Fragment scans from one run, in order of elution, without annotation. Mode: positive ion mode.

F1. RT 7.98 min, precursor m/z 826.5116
| ProductMz | abundance (%) |
| :-: | :-: |
| 117.0919 | 8 |
| 311.2939 | 9 |
| 423.3089 | 100 |
| 424.3105 | 30 |
| 425.3124 | 6 |
| 752.9771 | 8 |
| 773.5048 | 7 |
| 773.9956 | 6 |
| 796.5214 | 12 |
| 826.5137 | 7 |

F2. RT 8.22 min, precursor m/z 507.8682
| ProductMz | abundance (%) |
| :-: | :-: |
| 89.0598 | 49 |
| 133.0857 | 100 |
| 177.1117 | 63 |
| 199.0949 | 10 |
| 221.1384 | 16 |
| 283.1754 | 16 |
| 333.1878 | 35 |
| 377.2133 | 41 |
| 421.2387 | 21 |
| 481.2628 | 41 |

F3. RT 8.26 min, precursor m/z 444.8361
| ProductMz | abundance (%) |
| :-: | :-: |
| 105.0672 | 43 |
| 125.0937 | 44 |
| 133.0841 | 100 |
| 143.0844 | 43 |
| 163.1420 | 43 |
| 177.1659 | 62 |
| 185.1347 | 52 |
| 193.1283 | 56 |
| 311.2955 | 63 |
| 438.2419 | 62 |

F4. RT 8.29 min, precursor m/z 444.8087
| ProductMz | abundance (%) |
| :-: | :-: |
| 89.0585 | 68 |
| 121.1058 | 53 |
| 149.0969 | 43 |
| 191.1055 | 72 |
| 191.1660 | 44 |
| 197.0824 | 96 |
| 399.2335 | 44 |
| 437.2379 | 100 |
| 438.2307 | 61 |
| 443.2590 | 56 |

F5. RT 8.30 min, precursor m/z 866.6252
| ProductMz | abundance (%) |
| :-: | :-: |
| 133.0848 | 2 |
| 177.1127 | 2 |
| 342.3458 | 1 |
| 477.3544 | 5 |
| 478.3583 | 2 |
| 479.3573 | 1 |
| 495.2991 | 2 |
| 862.6727 | 2 |
| 863.6715 | 1 |
| 866.6252 | 100 |

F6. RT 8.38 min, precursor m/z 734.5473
| ProductMz | abundance (%) |
| :-: | :-: |
| 163.1141 | 2 |
| 205.1040 | 2 |
| 227.1275 | 2 |
| 249.1114 | 7 |
| 455.3861 | 2 |
| 521.3780 | 3 |
| 543.3647 | 3 |
| 731.4720 | 13 |
| 732.4753 | 9 |
| 734.5472 | 100 |

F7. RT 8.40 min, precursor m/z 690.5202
| ProductMz | abundance (%) |
| :-: | :-: |
| 81.0667 | 5 |
| 227.1288 | 5 |
| 267.1180 | 7 |
| 397.2210 | 10 |
| 415.2412 | 5 |
| 483.3738 | 5 |
| 687.4403 | 18 |
| 687.5004 | 10 |
| 688.4520 | 9 |
| 690.5212 | 100 |

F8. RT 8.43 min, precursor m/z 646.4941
| ProductMz | abundance (%) |
| :-: | :-: |
| 123.0399 | 12 |
| 311.2958 | 10 |
| 345.2442 | 14 |
| 347.2242 | 15 |
| 349.2185 | 11 |
| 411.3529 | 11 |
| 467.3795 | 12 |
| 643.4731 | 14 |
| 644.4730 | 14 |
| 646.4938 | 100 |

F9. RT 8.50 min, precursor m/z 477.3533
| ProductMz | abundance (%) |
| :-: | :-: |
| 95.0840 | 9 |
| 121.0661 | 10 |
| 133.1072 | 11 |
| 149.1326 | 10 |
| 181.1031 | 8 |
| 183.0540 | 9 |
| 215.1255 | 10 |
| 215.1781 | 9 |
| 475.3078 | 10 |
| 477.3541 | 100 |

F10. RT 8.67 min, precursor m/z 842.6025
| ProductMz | abundance (%) |
| :-: | :-: |
| 117.0898 | 59 |
| 175.1320 | 100 |
| 176.1349 | 23 |
| 233.1778 | 65 |
| 244.1677 | 25 |
| 291.2148 | 45 |
| 371.2435 | 32 |
| 447.2866 | 34 |
| 839.5681 | 31 |
| 842.5930 | 28 |

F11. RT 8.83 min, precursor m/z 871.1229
| ProductMz | abundance (%) |
| :-: | :-: |
| 87.0446 | 19 |
| 117.0902 | 91 |
| 175.1329 | 100 |
| 176.1378 | 18 |
| 186.1218 | 22 |
| 233.1737 | 82 |
| 349.2578 | 19 |
| 429.2830 | 22 |
| 617.4323 | 18 |
| 869.6170 | 23 |

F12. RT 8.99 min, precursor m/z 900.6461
| ProductMz | abundance (%) |
| :-: | :-: |
| 115.0748 | 30 |
| 117.0908 | 100 |
| 171.1388 | 35 |
| 175.1322 | 60 |
| 233.1768 | 99 |
| 291.2183 | 35 |
| 505.3442 | 27 |
| 545.3436 | 25 |
| 764.5814 | 26 |
| 900.6530 | 40 |

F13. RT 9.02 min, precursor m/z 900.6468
| ProductMz | abundance (%) |
| :-: | :-: |
| 115.0751 | 26 |
| 117.0908 | 100 |
| 175.1335 | 97 |
| 233.1787 | 82 |
| 234.1795 | 34 |
| 291.2202 | 50 |
| 371.2435 | 29 |
| 389.2539 | 41 |
| 898.6500 | 32 |
| 900.6359 | 39 |

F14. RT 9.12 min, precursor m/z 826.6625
| ProductMz | abundance (%) |
| :-: | :-: |
| 171.1380 | 12 |
| 183.0610 | 17 |
| 227.1971 | 10 |
| 255.1271 | 9 |
| 255.2316 | 11 |
| 325.1597 | 16 |
| 329.1572 | 100 |
| 330.1645 | 25 |
| 521.3800 | 13 |
| 571.3616 | 9 |

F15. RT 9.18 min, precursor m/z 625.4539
| ProductMz | abundance (%) |
| :-: | :-: |
| 211.0937 | 100 |
| 233.1744 | 21 |
| 315.1583 | 18 |
| 389.2493 | 13 |
| 395.3663 | 31 |
| 447.2911 | 12 |
| 622.0283 | 24 |
| 623.0356 | 24 |
| 623.4637 | 66 |
| 625.4601 | 14 |

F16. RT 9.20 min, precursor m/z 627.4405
| ProductMz | abundance (%) |
| :-: | :-: |
| 115.0735 | 54 |
| 117.0905 | 51 |
| 175.1301 | 100 |
| 211.0954 | 58 |
| 233.1723 | 61 |
| 283.2631 | 75 |
| 345.2068 | 55 |
| 347.2147 | 57 |
| 505.3332 | 64 |
| 627.4477 | 82 |

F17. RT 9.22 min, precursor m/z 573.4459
| ProductMz | abundance (%) |
| :-: | :-: |
| 95.0837 | 5 |
| 145.1002 | 6 |
| 177.1656 | 5 |
| 261.1455 | 100 |
| 262.1479 | 20 |
| 289.1757 | 4 |
| 411.3614 | 93 |
| 412.3623 | 39 |
| 413.3646 | 8 |
| 573.4461 | 30 |

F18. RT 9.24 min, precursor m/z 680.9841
| ProductMz | abundance (%) |
| :-: | :-: |
| 89.0595 | 9 |
| 133.0840 | 13 |
| 171.1371 | 100 |
| 172.1402 | 19 |
| 233.0786 | 10 |
| 309.2800 | 8 |
| 399.2144 | 11 |
| 401.2282 | 9 |
| 607.3845 | 10 |
| 679.4660 | 8 |

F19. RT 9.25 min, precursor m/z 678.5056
| ProductMz | abundance (%) |
| :-: | :-: |
| 101.0744 | 12 |
| 133.0845 | 11 |
| 171.1371 | 100 |
| 172.1429 | 23 |
| 233.0230 | 10 |
| 283.2647 | 22 |
| 377.2213 | 17 |
| 607.3821 | 9 |
| 675.5073 | 29 |
| 676.5145 | 16 |

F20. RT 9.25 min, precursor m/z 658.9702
| ProductMz | abundance (%) |
| :-: | :-: |
| 109.1007 | 9 |
| 133.0846 | 12 |
| 171.1373 | 100 |
| 172.1391 | 13 |
| 227.2004 | 8 |
| 345.1995 | 11 |
| 345.2397 | 14 |
| 347.2190 | 14 |
| 361.2332 | 8 |
| 375.2152 | 9 |

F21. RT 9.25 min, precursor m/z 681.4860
| ProductMz | abundance (%) |
| :-: | :-: |
| 133.0843 | 19 |
| 171.1371 | 100 |
| 172.1395 | 23 |
| 283.2628 | 12 |
| 309.2769 | 14 |
| 361.2379 | 17 |
| 401.2289 | 17 |
| 678.4460 | 13 |
| 679.4735 | 17 |
| 679.5435 | 27 |

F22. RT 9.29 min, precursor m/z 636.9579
| ProductMz | abundance (%) |
| :-: | :-: |
| 127.1083 | 14 |
| 171.1382 | 100 |
| 172.1408 | 29 |
| 177.1139 | 16 |
| 283.2638 | 17 |
| 311.2944 | 13 |
| 411.3615 | 37 |
| 412.3664 | 15 |
| 634.4746 | 15 |
| 634.5128 | 13 |

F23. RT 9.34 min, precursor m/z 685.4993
| ProductMz | abundance (%) |
| :-: | :-: |
| 109.0643 | 15 |
| 255.1189 | 14 |
| 317.1709 | 14 |
| 359.0263 | 14 |
| 385.2359 | 17 |
| 401.2277 | 100 |
| 402.2301 | 42 |
| 682.5763 | 19 |
| 683.4767 | 33 |
| 685.4991 | 45 |

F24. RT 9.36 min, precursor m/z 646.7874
| ProductMz | abundance (%) |
| :-: | :-: |
| 117.0901 | 100 |
| 121.1005 | 51 |
| 175.1311 | 57 |
| 233.1730 | 66 |
| 255.1543 | 78 |
| 313.1944 | 49 |
| 363.2159 | 65 |
| 389.2496 | 49 |
| 563.3720 | 68 |
| 621.4055 | 75 |

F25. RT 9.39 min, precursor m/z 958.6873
| ProductMz | abundance (%) |
| :-: | :-: |
| 115.0735 | 30 |
| 117.0907 | 79 |
| 175.1328 | 76 |
| 176.1355 | 30 |
| 233.1733 | 100 |
| 291.2137 | 49 |
| 447.2915 | 38 |
| 563.3807 | 31 |
| 622.4190 | 35 |
| 958.6815 | 38 |

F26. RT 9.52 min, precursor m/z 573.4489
| ProductMz | abundance (%) |
| :-: | :-: |
| 227.2009 | 7 |
| 233.1145 | 100 |
| 234.1179 | 18 |
| 251.1237 | 8 |
| 261.1433 | 9 |
| 263.1617 | 16 |
| 291.1903 | 13 |
| 571.4608 | 7 |
| 571.5054 | 7 |
| 573.4490 | 25 |

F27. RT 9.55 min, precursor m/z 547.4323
| ProductMz | abundance (%) |
| :-: | :-: |
| 193.0152 | 3 |
| 196.0789 | 3 |
| 263.1611 | 100 |
| 264.1633 | 24 |
| 264.2142 | 3 |
| 319.2086 | 3 |
| 429.2377 | 3 |
| 458.4219 | 3 |
| 477.2638 | 3 |
| 547.4330 | 11 |

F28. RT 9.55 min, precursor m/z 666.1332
| ProductMz | abundance (%) |
| :-: | :-: |
| 115.0742 | 57 |
| 117.0905 | 71 |
| 309.2775 | 76 |
| 311.2926 | 94 |
| 385.2391 | 99 |
| 389.2467 | 56 |
| 447.2915 | 67 |
| 545.3696 | 58 |
| 663.4843 | 52 |
| 663.5516 | 100 |

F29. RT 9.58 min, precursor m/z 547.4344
| ProductMz | abundance (%) |
| :-: | :-: |
| 193.0146 | 71 |
| 211.0202 | 55 |
| 255.1127 | 38 |
| 263.1593 | 94 |
| 269.1367 | 35 |
| 286.1306 | 36 |
| 298.3499 | 57 |
| 305.1346 | 100 |
| 322.2113 | 40 |
| 384.3261 | 42 |

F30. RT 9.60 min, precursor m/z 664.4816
| ProductMz | abundance (%) |
| :-: | :-: |
| 117.0911 | 100 |
| 283.2651 | 52 |
| 309.2754 | 95 |
| 311.2928 | 58 |
| 389.2508 | 70 |
| 447.2896 | 55 |
| 505.3277 | 61 |
| 563.3696 | 54 |
| 661.5061 | 58 |
| 662.4632 | 53 |

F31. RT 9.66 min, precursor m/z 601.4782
| ProductMz | abundance (%) |
| :-: | :-: |
| 135.1138 | 9 |
| 195.1018 | 9 |
| 227.1972 | 9 |
| 261.1465 | 100 |
| 262.1468 | 14 |
| 263.1630 | 45 |
| 282.1062 | 9 |
| 347.2196 | 14 |
| 348.2259 | 10 |
| 601.4813 | 38 |

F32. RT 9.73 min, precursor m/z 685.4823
| ProductMz | abundance (%) |
| :-: | :-: |
| 117.0898 | 26 |
| 175.1318 | 19 |
| 233.1729 | 30 |
| 345.2051 | 15 |
| 361.2379 | 15 |
| 371.2339 | 23 |
| 403.2488 | 25 |
| 431.2775 | 28 |
| 447.2905 | 20 |
| 683.5438 | 100 |

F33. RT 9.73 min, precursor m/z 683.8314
| ProductMz | abundance (%) |
| :-: | :-: |
| 117.0907 | 100 |
| 175.1332 | 79 |
| 221.1502 | 36 |
| 233.1711 | 82 |
| 283.2607 | 59 |
| 291.2143 | 54 |
| 313.2002 | 43 |
| 374.1849 | 35 |
| 380.2495 | 39 |
| 681.9779 | 38 |

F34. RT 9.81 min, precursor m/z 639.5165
| ProductMz | abundance (%) |
| :-: | :-: |
| 233.0767 | 10 |
| 255.2309 | 11 |
| 283.2638 | 27 |
| 284.2662 | 15 |
| 298.2836 | 9 |
| 309.2793 | 18 |
| 310.2874 | 14 |
| 311.2981 | 22 |
| 637.5298 | 9 |
| 639.5180 | 100 |

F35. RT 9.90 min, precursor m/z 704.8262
| ProductMz | abundance (%) |
| :-: | :-: |
| 87.0444 | 64 |
| 117.0897 | 62 |
| 123.0408 | 54 |
| 175.1344 | 100 |
| 203.1247 | 45 |
| 359.2076 | 44 |
| 361.2234 | 45 |
| 362.2379 | 46 |
| 400.7462 | 48 |
| 702.5319 | 72 |

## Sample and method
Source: Homo sapiens
Acquired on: maXis
Preparation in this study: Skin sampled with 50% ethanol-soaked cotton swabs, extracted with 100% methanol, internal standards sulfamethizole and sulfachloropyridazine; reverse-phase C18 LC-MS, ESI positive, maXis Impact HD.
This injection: treatment: immunosuppressant therapy after organ transplant; material: hand skin swab; extract: methanol 100%; method: reverse phase C18, ESI positive, maXis Impact HD; time: lab visit; clinical group: transplant recipients, chronic illness; side: Left
Project: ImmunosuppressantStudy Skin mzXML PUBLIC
